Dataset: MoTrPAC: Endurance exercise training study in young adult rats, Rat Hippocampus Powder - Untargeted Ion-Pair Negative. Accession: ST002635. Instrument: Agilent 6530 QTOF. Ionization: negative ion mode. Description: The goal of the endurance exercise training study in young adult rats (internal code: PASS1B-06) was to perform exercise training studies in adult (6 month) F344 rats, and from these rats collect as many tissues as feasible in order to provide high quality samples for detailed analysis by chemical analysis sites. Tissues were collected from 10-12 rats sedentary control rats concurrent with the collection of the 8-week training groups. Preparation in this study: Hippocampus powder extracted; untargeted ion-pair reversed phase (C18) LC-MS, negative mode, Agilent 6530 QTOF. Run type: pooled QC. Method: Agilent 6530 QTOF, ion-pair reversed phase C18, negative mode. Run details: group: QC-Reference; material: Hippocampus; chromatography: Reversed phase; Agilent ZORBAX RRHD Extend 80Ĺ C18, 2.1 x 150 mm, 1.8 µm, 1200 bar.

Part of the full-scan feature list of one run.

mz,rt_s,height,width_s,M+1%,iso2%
565.048,564,2.0e5,6,18,5
1172.129,564,3.7e4,5,39,15
1131.102,564,1.1e4,6,40,16
606.075,565,6.4e5,7,20,6
628.056,565,8.6e4,7,22,5
1194.110,565,3.7e4,6,44,14
691.052,565,6.1e3,8,28,13
798.012,565,5.8e3,9,-,-
650.034,565,4.3e3,8,25,-
713.034,566,1.6e4,8,24,9
710.058,566,6.8e3,8,26,14
588.075,573,5.7e3,6,14,-
558.064,579,4.8e4,7,19,5
580.046,579,6.6e3,7,21,-
665.024,579,4.2e3,7,28,-
643.042,580,7.6e3,7,21,-
61.989,587,1.0e4,21,-,-
742.068,588,1.8e4,6,35,8
840.035,588,5.0e3,5,31,16
664.118,592,2.6e4,6,27,6
686.100,593,5.7e3,5,31,-
572.080,594,4.2e3,11,35,-
426.022,595,2.1e4,7,15,5
511.000,595,6.3e3,8,16,-
875.033,595,5.6e3,5,32,-
853.052,595,4.2e3,5,38,-
662.157,604,5.5e3,6,22,17
982.992,622,1.7e5,4,21,4
980.017,622,1.1e5,4,21,6
146.966,632,1.3e4,18,-,-
691.276,633,4.1e4,4,43,12
408.130,633,2.6e4,6,20,-
345.135,633,2.0e4,6,22,-
713.258,633,1.8e4,5,50,14
430.112,633,1.3e4,6,26,-
427.138,633,1.1e4,6,20,-
795.261,633,9.9e3,6,53,23
798.236,633,9.5e3,5,38,15
445.060,633,8.5e3,6,32,-
1081.381,633,8.4e3,4,60,22
509.140,633,6.8e3,7,32,-
877.263,633,4.5e3,6,36,16
600.067,633,4.3e3,7,42,-
515.089,634,6.8e3,6,22,-
883.212,634,5.8e3,5,44,20
579.027,638,4.7e3,6,17,-
784.151,643,9.7e3,7,40,9
744.085,652,4.9e3,6,-,-
326.193,674,2.2e4,58,19,-
130.944,674,9.3e3,35,18,-
1071.174,677,5.6e3,6,42,22
766.107,681,8.0e3,7,24,11
366.265,692,4.9e3,7,15,-
372.214,692,4.5e3,7,21,-
212.979,700,7.4e3,5,-,-
201.023,707,4.3e3,7,16,-
402.298,711,1.1e4,8,34,5
399.323,711,9.5e3,9,27,9
339.302,711,5.7e3,10,24,-
432.272,725,4.2e3,9,29,-
463.013,729,5.0e3,14,-,-
836.149,729,4.6e3,7,38,-
414.261,749,4.9e3,6,34,-
512.268,759,4.4e3,6,27,-
356.171,790,8.1e3,5,22,-
375.179,790,4.7e3,5,-,-
378.155,790,4.4e3,6,-,-
293.176,791,6.4e3,6,-,-
514.285,807,1.8e4,6,33,8
599.262,807,5.2e3,5,25,-
982.991,809,2.0e5,4,21,4
980.016,809,1.1e5,4,23,-
473.218,809,3.0e4,6,31,7
558.329,809,8.5e3,6,37,-
447.134,815,5.0e3,6,-,-
448.174,818,6.8e3,5,-,-
277.181,821,7.6e3,6,17,-
362.158,821,5.8e3,5,21,-
359.184,821,4.4e3,5,-,-
537.343,825,9.2e3,8,36,-
542.334,827,5.3e5,6,33,7
539.359,827,4.1e5,6,35,8
61.989,827,1.7e5,8,-,-
1019.703,827,2.5e4,4,74,23
621.361,827,9.5e3,6,35,-
515.315,827,8.6e3,6,38,41
838.543,827,7.2e3,6,39,14
141.017,827,6.3e3,6,-,-
525.343,827,5.0e3,6,45,-
146.966,828,1.3e4,27,-,-
525.270,829,4.2e3,5,-,-
59.015,835,9.3e3,12,-,-
367.213,835,7.8e3,6,26,-
826.786,835,5.8e3,41,-,-
411.251,839,6.0e3,5,-,-
656.832,841,4.3e3,69,-,-
741.809,845,5.4e3,42,-,-
996.741,846,5.9e3,20,-,-
124.984,847,1.7e4,88,-,-
1081.718,847,5.2e3,22,-,-
470.262,849,1.3e4,19,30,-
1081.675,851,5.7e3,16,-,-
553.285,852,6.6e3,5,-,-
470.243,856,1.6e4,21,33,-
741.781,856,4.8e3,27,-,-
996.699,858,6.5e3,11,-,-
1166.646,858,5.0e3,7,-,-
911.728,859,5.5e3,22,-,-
484.258,859,4.9e3,20,33,-
982.953,860,1.7e4,20,-,-
529.332,862,7.8e3,6,-,-
265.137,863,1.9e4,5,-,-
567.295,863,5.2e3,5,51,-
722.008,864,5.4e3,7,23,-
382.116,865,1.2e4,8,18,-
299.143,865,4.7e3,8,-,-
297.142,866,5.9e4,9,-,-
561.336,866,1.8e4,9,33,14
552.067,866,7.5e3,5,29,-
467.091,866,7.0e3,9,-,-
722.016,866,6.4e3,6,-,-
806.987,866,5.9e3,9,29,14
891.964,866,5.5e3,9,-,-
801.958,866,5.3e3,5,-,-
976.947,866,4.3e3,9,-,-
637.038,867,7.8e3,9,-,-
503.363,868,6.3e3,6,-,-
983.963,868,4.4e3,20,-,-
979.983,869,1.0e4,27,-,-
871.996,869,5.1e3,6,31,25
572.290,869,4.6e3,27,51,29
826.754,871,5.5e3,27,-,-
146.961,873,1.1e4,31,-,-
309.166,875,4.9e3,6,-,-
313.162,877,9.4e3,5,-,-
905.989,877,6.3e3,8,-,-
990.965,877,4.9e3,8,-,-
646.313,877,4.2e3,5,46,-
393.172,878,9.2e3,8,-,-
623.344,878,7.3e3,7,-,-
808.598,878,7.1e3,30,-,-
906.012,878,6.6e3,9,23,23
900.258,878,5.2e3,7,48,-
575.373,880,3.9e4,8,40,11
396.146,880,2.9e4,8,20,-
421.227,880,1.8e4,5,29,-
361.187,880,1.3e4,6,25,-
301.166,880,1.3e4,6,-,-
736.056,880,9.0e3,9,29,-
313.170,880,8.8e3,8,-,-
645.326,880,8.5e3,7,51,20
815.281,880,7.0e3,7,-,-
730.303,880,6.4e3,7,43,23
557.427,880,4.8e3,7,-,-
481.124,881,1.6e4,8,-,-
990.990,881,5.1e3,12,-,-
985.235,881,4.1e3,8,-,-
1075.974,882,4.1e3,13,30,-
389.309,884,5.2e3,30,-,-
567.354,884,4.9e3,5,-,-
529.291,884,4.4e3,7,-,-
619.289,885,3.1e4,5,34,10
704.267,885,6.2e3,6,42,-
789.243,885,4.8e3,5,28,-
741.809,886,4.5e3,25,-,-
911.764,886,4.3e3,14,-,-
826.787,886,4.3e3,19,-,-
544.274,888,7.8e3,6,35,-
920.027,888,5.2e3,12,-,-
124.984,889,1.7e4,30,-,-
580.117,889,1.1e4,11,29,-
665.095,889,8.4e3,12,29,15
750.072,889,6.9e3,12,-,-
557.428,889,5.0e3,7,37,-
325.185,890,1.8e5,10,29,7
410.162,890,2.4e4,10,22,7
495.139,890,1.2e4,12,23,-
386.237,890,6.3e3,5,22,-
651.376,890,4.6e3,9,56,-
1005.005,890,4.6e3,12,44,17
673.358,890,4.6e3,10,-,-
589.389,891,3.3e4,10,33,14
293.179,891,1.0e4,6,17,-
407.188,891,9.5e3,10,26,-
653.301,891,8.5e3,9,49,11
557.384,891,4.6e3,4,41,-
555.305,892,6.0e3,8,43,15
835.049,894,6.0e3,11,31,18
844.518,894,5.6e3,6,54,16
609.363,895,6.0e3,6,47,10
629.321,897,1.2e4,6,50,-
626.346,897,1.0e4,6,36,-
496.314,897,5.4e3,30,38,-
524.279,897,5.0e3,7,39,-
868.518,898,5.9e3,5,46,27
548.320,898,5.1e3,6,-,-
605.321,899,1.1e5,6,33,9
602.347,899,9.6e4,6,33,8
500.279,899,2.0e4,6,35,-
690.299,899,1.6e4,6,35,9
